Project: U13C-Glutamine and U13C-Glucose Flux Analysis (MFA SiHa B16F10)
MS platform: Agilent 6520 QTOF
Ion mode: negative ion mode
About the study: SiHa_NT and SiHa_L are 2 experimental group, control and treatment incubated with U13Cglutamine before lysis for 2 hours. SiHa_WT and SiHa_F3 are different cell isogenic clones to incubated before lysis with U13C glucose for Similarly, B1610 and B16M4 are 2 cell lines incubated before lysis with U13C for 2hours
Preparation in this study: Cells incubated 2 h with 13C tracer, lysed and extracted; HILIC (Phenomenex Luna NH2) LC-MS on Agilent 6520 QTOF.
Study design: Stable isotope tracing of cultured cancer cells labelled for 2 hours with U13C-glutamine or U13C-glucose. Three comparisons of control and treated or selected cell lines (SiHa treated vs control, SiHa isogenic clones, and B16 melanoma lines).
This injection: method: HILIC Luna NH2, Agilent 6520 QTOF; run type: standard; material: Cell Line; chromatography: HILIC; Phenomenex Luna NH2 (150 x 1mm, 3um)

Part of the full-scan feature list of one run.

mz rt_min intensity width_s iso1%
277.121 10.00 1.6e3 20 -
377.187 10.00 1.3e3 59 -
351.101 10.00 1.3e3 43 -
310.904 10.01 1.8e3 82 -
261.059 10.03 1.7e3 8 -
406.161 10.03 1.3e3 16 -
276.051 10.05 1.0e3 9 -
409.228 10.05 1.0e3 10 -
196.995 10.06 1.5e3 39 -
327.024 10.08 2.2e3 30 -
194.907 10.10 1.4e3 13 -
446.239 10.10 1.0e3 19 -
137.036 10.11 1.1e3 17 -
334.149 10.18 2.2e3 5 -
210.933 10.18 1.3e3 22 -
332.100 10.18 1.2e3 19 -
409.217 10.18 1.2e3 12 -
389.311 10.20 1.1e3 63 -
432.258 10.21 1.1e3 12 -
190.055 10.23 1.1e3 42 -
304.064 10.25 2.0e3 10 -
261.060 10.25 1.5e3 14 -
257.069 10.25 1.2e3 11 -
233.926 10.26 1.4e3 55 -
157.125 10.26 1.2e3 31 -
288.911 10.28 1.5e3 118 -
192.071 10.30 1.9e3 167 -
288.069 10.30 1.6e3 14 -
319.142 10.31 1.1e3 59 -
195.043 10.31 9.8e2 6 -
349.081 10.35 9.7e2 36 -
448.259 10.36 1.1e3 21 -
233.049 10.38 1.9e3 86 -
352.861 10.38 1.0e3 32 -
334.145 10.40 2.2e3 54 -
465.171 10.41 1.5e3 10 -
61.991 10.41 1.1e3 30 -
364.891 10.41 1.0e3 57 -
361.191 10.45 1.6e3 156 -
1041.041 10.48 1.2e3 23 -
331.102 10.50 1.4e3 13 -
388.136 10.50 9.7e2 10 -
327.026 10.51 2.3e3 19 -
261.060 10.51 1.5e3 16 -
345.013 10.51 1.0e3 26 -
248.977 10.55 2.4e3 11 -
339.037 10.55 1.8e3 226 -
233.051 10.55 1.6e3 11 -
192.072 10.56 2.3e3 38 -
331.270 10.58 2.4e3 82 -
196.997 10.58 1.9e3 62 -
331.109 10.58 1.4e3 12 -
186.974 10.58 1.2e3 18 -
263.108 10.60 1.7e3 27 -
441.134 10.61 1.7e3 18 -
389.122 10.61 1.4e3 26 -
326.026 10.61 1.2e3 18 -
406.168 10.63 1.2e3 20 -
332.097 10.63 1.1e3 19 -
277.123 10.65 1.8e3 86 -
195.038 10.65 1.2e3 18 -
257.073 10.65 1.1e3 15 -
233.046 10.66 1.6e3 9 -
286.103 10.66 1.3e3 7 -
286.107 10.68 1.2e3 27 -
248.044 10.73 1.0e3 11 -
353.142 10.75 1.7e3 64 -
261.061 10.75 1.7e3 54 -
437.091 10.76 2.4e3 20 26
288.070 10.76 1.5e3 18 -
128.037 10.78 1.1e3 19 -
332.101 10.80 1.0e3 17 -
351.099 10.80 1.0e3 5 -
211.078 10.81 2.5e3 29 -
156.948 10.81 1.7e3 99 -
234.081 10.81 1.2e3 54 -
409.216 10.81 9.7e2 8 -
330.995 10.83 1.7e3 57 -
250.076 10.83 1.4e3 54 -
361.186 10.83 1.2e3 8 -
345.011 10.83 1.0e3 5 -
261.131 10.86 1.2e3 36 -
389.127 10.88 1.4e3 8 -
364.892 10.88 9.9e2 70 -
345.015 10.90 1.0e3 56 -
225.079 10.90 1.0e3 14 -
290.067 10.93 1.5e3 58 -
335.149 10.93 1.0e3 46 -
248.047 10.95 1.2e3 8 -
286.103 10.95 1.1e3 24 -
389.119 10.96 1.5e3 10 -
331.000 10.96 1.2e3 7 -
465.171 10.96 1.2e3 15 -
293.893 10.98 1.0e3 54 -
263.106 11.00 1.1e3 6 -
194.058 11.00 9.6e2 33 -
291.105 11.01 2.4e3 41 -
174.061 11.01 2.4e3 231 -
331.107 11.01 1.4e3 17 -
448.260 11.01 1.2e3 31 -
194.938 11.01 1.2e3 7 -
364.888 11.01 1.1e3 7 -
349.084 11.01 1.0e3 26 -
248.975 11.03 2.5e3 88 -
310.905 11.03 1.9e3 149 -
225.082 11.03 1.3e3 6 -
288.073 11.05 1.8e3 16 -
272.104 11.05 1.6e3 121 -
234.082 11.05 1.1e3 21 -
318.149 11.06 2.1e3 12 -
220.067 11.06 1.1e3 50 -
389.308 11.06 1.0e3 52 -
250.078 11.08 1.3e3 9 -
257.076 11.08 1.0e3 16 -
406.167 11.08 1.0e3 8 -
392.296 11.13 1.2e3 10 -
261.125 11.13 1.1e3 8 -
334.146 11.15 2.5e3 82 -
331.102 11.15 1.3e3 11 -
377.187 11.15 1.3e3 8 -
465.166 11.16 9.9e2 9 -
262.076 11.20 9.8e2 13 -
220.070 11.23 1.1e3 6 -
465.176 11.25 1.3e3 13 -
392.293 11.25 1.3e3 21 -
157.128 11.25 1.1e3 13 -
319.143 11.25 1.1e3 12 -
327.025 11.28 2.4e3 98 -
190.057 11.28 1.1e3 43 -
332.105 11.28 1.0e3 11 -
209.072 11.30 1.6e3 54 -
331.105 11.30 1.4e3 20 -
248.046 11.30 1.3e3 19 -
432.263 11.31 1.3e3 19 -
197.001 11.31 1.2e3 7 -
211.080 11.33 2.2e3 13 -
234.925 11.35 1.5e3 65 -
186.976 11.35 9.9e2 28 -
263.109 11.36 1.3e3 25 -
258.924 11.36 1.1e3 29 -
194.940 11.38 1.2e3 6 -
318.152 11.40 2.2e3 72 -
225.082 11.40 1.4e3 17 -
288.071 11.41 1.8e3 74 -
234.929 11.41 1.2e3 12 -
290.064 11.43 1.3e3 10 -
432.257 11.43 1.1e3 4 -
448.261 11.46 1.2e3 56 -
391.120 11.46 1.0e3 20 -
489.280 11.46 1.0e3 10 -
210.935 11.48 1.3e3 20 -
155.949 11.50 2.2e3 74 -
432.262 11.53 1.3e3 13 -
983.004 11.55 1.2e3 31 -
286.105 11.55 1.2e3 19 -
392.292 11.56 9.8e2 24 -
141.021 11.58 1.3e3 6 -
403.001 11.58 1.3e3 119 32
250.079 11.58 1.3e3 12 -
389.125 11.60 1.8e3 9 -
261.130 11.60 1.0e3 6 -
192.073 11.61 2.4e3 46 -
290.068 11.61 1.5e3 27 -
194.060 11.61 1.1e3 29 -
327.022 11.63 2.0e3 10 -
288.913 11.63 1.7e3 59 -
194.938 11.63 1.5e3 14 -
265.151 11.63 1.4e3 11 -
186.976 11.65 1.2e3 28 -
377.188 11.66 1.5e3 36 -
406.162 11.66 1.2e3 54 -
405.163 11.68 2.2e3 123 -
352.040 11.70 1.1e3 19 -
277.124 11.71 1.5e3 7 -
257.063 11.71 1.0e3 12 -
248.050 11.73 1.4e3 26 -
261.127 11.75 1.1e3 8 -
268.089 11.75 1.0e3 58 -
326.028 11.76 1.2e3 99 -
61.992 11.76 1.0e3 69 -
235.186 11.80 1.1e3 11 -
225.082 11.81 1.3e3 31 -
261.130 11.81 1.1e3 21 -
441.136 11.83 1.6e3 76 -
330.995 11.83 1.4e3 33 -
263.112 11.83 1.3e3 12 -
403.000 11.83 1.1e3 18 -
489.282 11.83 1.0e3 13 -
286.915 11.85 2.4e3 27 -
277.121 11.85 1.5e3 18 -
288.912 11.85 1.5e3 16 -
263.108 11.85 1.2e3 19 -
329.097 11.85 1.1e3 28 -
234.926 11.86 1.5e3 38 -
176.985 11.86 1.3e3 18 -
465.162 11.86 1.1e3 8 -
332.106 11.88 1.3e3 7 -
220.066 11.88 1.1e3 11 -
330.084 11.88 9.6e2 14 -
331.271 11.90 1.8e3 42 -
233.927 11.90 1.8e3 87 -
250.076 11.90 1.4e3 17 -
248.047 11.91 1.3e3 18 -
286.106 11.91 1.1e3 7 -
306.065 11.91 9.9e2 32 -
388.138 11.93 1.3e3 67 -
318.152 11.95 2.1e3 100 -
331.110 11.95 1.6e3 13 -
276.055 11.95 1.1e3 10 -
283.268 11.96 2.3e3 50 -
225.077 11.96 9.6e2 20 -
392.293 11.98 1.0e3 47 -
196.997 12.00 1.7e3 75 -
377.190 12.00 1.5e3 34 -
336.901 12.00 1.4e3 14 -
389.121 12.01 1.7e3 68 -
290.067 12.01 1.4e3 31 -
195.038 12.01 1.0e3 12 -
310.907 12.03 1.7e3 11 -
210.934 12.03 1.0e3 18 -
248.051 12.05 1.1e3 7 -
291.103 12.06 2.1e3 80 -
489.288 12.08 1.3e3 24 -
234.081 12.08 1.2e3 28 -
211.078 12.11 1.8e3 45 -
232.067 12.11 1.5e3 46 -
432.261 12.11 1.4e3 27 -
93.038 12.15 1.1e3 14 -
982.996 12.16 1.4e3 9 -
331.106 12.18 1.8e3 8 -
209.068 12.18 1.1e3 9 -
405.168 12.20 2.1e3 17 -
277.120 12.20 1.5e3 10 -
220.069 12.20 1.2e3 60 -
277.126 12.21 1.5e3 38 -
332.101 12.21 1.3e3 4 -
156.951 12.23 2.2e3 52 -
353.138 12.23 1.3e3 10 -
377.186 12.23 1.1e3 12 -
250.078 12.25 1.6e3 28 -
446.256 12.25 1.0e3 10 -
276.053 12.26 1.2e3 18 -
332.107 12.28 1.1e3 6 -
248.978 12.31 2.4e3 18 -
331.110 12.31 1.7e3 12 -
255.028 12.31 1.4e3 7 -
176.934 12.31 1.1e3 30 -
155.951 12.35 2.5e3 81 -
232.069 12.38 1.2e3 26 -
248.052 12.40 1.1e3 13 -
306.067 12.40 9.9e2 26 -
441.136 12.41 1.5e3 86 -
265.151 12.41 1.5e3 61 -
406.163 12.41 1.1e3 19 -
263.012 12.43 2.2e3 24 -
257.058 12.43 1.5e3 55 -
177.047 12.46 2.5e3 7 -
327.026 12.46 1.8e3 65 -
374.147 12.46 9.8e2 24 -
353.146 12.51 1.5e3 16 -
254.910 12.51 1.2e3 83 -
138.944 12.53 1.0e3 14 -
331.110 12.55 1.5e3 14 -
234.084 12.55 1.3e3 7 -
331.271 12.56 1.6e3 60 -
326.030 12.56 1.0e3 48 -
286.106 12.56 1.0e3 20 -
188.943 12.58 1.2e3 49 -
250.079 12.60 1.3e3 15 -
263.107 12.60 1.0e3 8 -
332.103 12.61 1.1e3 14 -
61.992 12.61 1.0e3 45 -
334.147 12.63 1.7e3 51 -
276.052 12.63 1.1e3 5 -
288.070 12.65 1.7e3 25 -
277.125 12.65 1.4e3 27 -
157.126 12.65 1.2e3 83 -
345.016 12.65 1.0e3 32 -
211.079 12.66 2.1e3 44 -
361.191 12.66 1.7e3 34 -
98.957 12.66 1.3e3 104 -
134.977 12.66 1.1e3 57 -
261.131 12.68 1.4e3 54 -
329.097 12.70 1.2e3 38 -
255.028 12.70 1.1e3 20 -
176.934 12.70 1.1e3 14 -
406.163 12.70 1.1e3 20 -
209.072 12.71 1.5e3 70 -
248.978 12.75 2.4e3 8 -
283.269 12.75 1.9e3 25 -
248.049 12.78 1.2e3 48 -
202.058 12.80 1.6e3 124 -
225.082 12.81 1.0e3 9 -
272.102 12.81 9.6e2 15 -
196.998 12.83 2.1e3 58 -
304.070 12.85 2.2e3 8 -
233.929 12.85 1.4e3 17 -
157.127 12.85 1.2e3 132 -
330.998 12.85 1.1e3 25 -
248.976 12.86 2.2e3 57 -
336.902 12.86 1.2e3 10 -
290.068 12.88 1.6e3 40 -
294.896 12.88 9.8e2 36 -
312.993 12.90 1.3e3 16 -
317.099 12.90 9.8e2 19 -
234.927 12.95 1.5e3 54 -
276.055 12.95 1.1e3 17 -
283.267 12.96 2.0e3 35 -
388.140 12.96 1.4e3 37 -
277.121 12.98 1.4e3 11 -
254.964 13.00 2.5e3 78 -
312.996 13.00 1.4e3 11 -
255.025 13.00 1.1e3 34 -
331.107 13.01 1.8e3 35 -
220.069 13.01 1.2e3 71 -
186.976 13.01 1.0e3 9 -
261.061 13.01 1.0e3 29 -
176.933 13.05 1.0e3 26 -
156.951 13.06 1.9e3 10 -
465.168 13.06 9.7e2 4 -
232.068 13.08 1.5e3 67 -
122.972 13.08 1.0e3 51 -
331.002 13.08 1.0e3 7 -
257.060 13.10 1.3e3 8 -
134.975 13.11 1.1e3 13 -
332.100 13.11 1.1e3 14 -
288.913 13.11 1.0e3 19 -
225.082 13.11 1.0e3 12 -
283.271 13.13 1.6e3 8 -
312.990 13.15 1.6e3 105 -
202.057 13.15 1.6e3 15 -
388.139 13.15 1.3e3 46 -
306.065 13.15 1.1e3 34 -
330.997 13.16 1.1e3 13 -
291.106 13.18 2.0e3 47 -
250.080 13.18 1.6e3 30 -
202.060 13.18 1.4e3 16 -
288.075 13.18 1.3e3 14 -
389.125 13.20 1.4e3 38 -
489.291 13.21 1.1e3 34 -
353.146 13.25 1.3e3 18 -
234.082 13.25 1.1e3 11 -
272.105 13.25 9.7e2 18 -
290.067 13.26 1.5e3 17 -
331.268 13.26 1.3e3 12 -
441.141 13.26 1.1e3 14 -
134.975 13.28 1.3e3 8 -
377.189 13.30 1.3e3 49 -
263.110 13.33 1.3e3 92 -
353.139 13.33 1.2e3 11 -
254.964 13.36 1.7e3 47 -
257.059 13.38 1.4e3 29 -
332.104 13.38 1.0e3 7 -
211.081 13.40 1.8e3 11 -
448.262 13.41 1.3e3 76 -
258.926 13.41 1.1e3 66 -
255.239 13.43 1.6e3 31 -
361.192 13.43 1.5e3 41 -
250.080 13.43 1.5e3 14 -
265.155 13.43 1.4e3 11 -
276.053 13.43 1.1e3 27 -
291.102 13.45 2.0e3 12 22
377.186 13.46 1.2e3 8 -
389.123 13.46 1.1e3 8 -
265.150 13.50 1.6e3 18 -
430.249 13.50 1.1e3 49 -
255.026 13.53 1.2e3 14 -
202.060 13.55 1.7e3 14 -
288.070 13.55 1.3e3 8 -
261.130 13.55 1.2e3 10 -
361.191 13.56 1.4e3 8 -
473.291 13.58 1.2e3 13 -
699.389 13.60 1.2e3 14 -
312.994 13.61 1.4e3 13 -
290.066 13.63 1.0e3 7 -
330.997 13.65 1.0e3 11 -
331.109 13.66 1.6e3 54 -
441.132 13.66 1.1e3 21 -
306.065 13.66 1.0e3 36 -
331.270 13.70 1.4e3 35 -
176.938 13.70 1.0e3 9 -
347.097 13.71 1.7e3 164 -
334.145 13.71 1.3e3 9 -
332.099 13.73 1.1e3 35 -
263.108 13.75 1.3e3 10 -
353.146 13.75 1.2e3 31 -
336.903 13.76 2.0e3 39 -
277.127 13.76 1.4e3 5 -
489.290 13.76 1.1e3 19 -
403.001 13.76 9.9e2 11 -
404.235 13.76 9.8e2 13 -
250.080 13.78 1.4e3 24 -
134.976 13.78 1.0e3 31 -
361.194 13.80 1.7e3 22 -
288.074 13.81 1.4e3 42 -
255.236 13.83 1.9e3 39 -
232.066 13.83 1.4e3 11 -
389.124 13.83 1.3e3 40 -
699.390 13.85 1.1e3 97 -
143.111 13.85 1.1e3 18 -
